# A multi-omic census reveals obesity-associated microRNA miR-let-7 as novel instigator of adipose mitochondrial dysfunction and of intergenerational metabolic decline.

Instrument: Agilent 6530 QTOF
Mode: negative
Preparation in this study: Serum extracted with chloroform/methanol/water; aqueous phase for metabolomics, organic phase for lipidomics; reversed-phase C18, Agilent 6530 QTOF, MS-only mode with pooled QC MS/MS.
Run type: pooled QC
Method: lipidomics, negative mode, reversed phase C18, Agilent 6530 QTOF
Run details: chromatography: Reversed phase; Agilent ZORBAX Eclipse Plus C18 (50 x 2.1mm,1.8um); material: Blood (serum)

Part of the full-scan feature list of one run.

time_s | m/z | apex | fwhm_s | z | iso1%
58 | 653.299 | 2.7e3 | 5 | - | -
58 | 388.251 | 2.7e3 | 6 | - | -
58 | 306.023 | 2.3e3 | 26 | - | -
58 | 209.002 | 2.3e3 | 19 | - | -
58 | 267.190 | 2.2e3 | 7 | - | -
58 | 401.132 | 2.1e3 | 4 | - | -
58 | 509.287 | 1.7e3 | 8 | - | -
58 | 377.222 | 1.6e3 | 6 | - | -
58 | 456.993 | 1.4e3 | 10 | - | -
58 | 365.031 | 1.4e3 | 15 | - | -
58 | 447.039 | 1.2e3 | 3 | - | -
58 | 539.318 | 1.2e3 | 5 | - | -
58 | 397.226 | 1.2e3 | 7 | - | -
58 | 375.178 | 2.9e3 | 21 | - | -
58 | 340.197 | 1.8e3 | 4 | - | -
58 | 359.007 | 1.4e3 | 7 | - | -
58 | 387.210 | 1.3e3 | 4 | - | -
58 | 496.293 | 1.3e3 | 7 | - | -
58 | 1071.657 | 1.1e3 | 4 | - | -
59 | 389.280 | 2.5e3 | 4 | - | -
59 | 336.180 | 2.3e3 | 7 | - | -
59 | 733.462 | 2.1e3 | 7 | 1 | 45
59 | 450.260 | 2.1e3 | 7 | - | -
59 | 506.267 | 1.7e3 | 8 | - | -
59 | 824.358 | 1.5e3 | 11 | - | -
59 | 323.197 | 1.4e3 | 2 | - | -
59 | 341.192 | 1.4e3 | 4 | - | -
59 | 643.378 | 1.3e3 | 5 | - | -
59 | 329.014 | 1.3e3 | 8 | - | -
59 | 636.317 | 1.2e3 | 5 | - | -
59 | 231.047 | 1.1e3 | 6 | - | -
59 | 630.383 | 2.7e3 | 7 | - | -
59 | 283.030 | 2.4e3 | 7 | - | -
59 | 353.216 | 2.4e3 | 5 | - | -
59 | 753.188 | 2.3e3 | 6 | - | -
59 | 341.114 | 1.9e3 | 3 | - | -
59 | 340.123 | 1.8e3 | 18 | - | -
59 | 495.292 | 1.5e3 | 5 | - | -
59 | 186.038 | 1.4e3 | 19 | - | -
59 | 480.294 | 1.4e3 | 5 | - | -
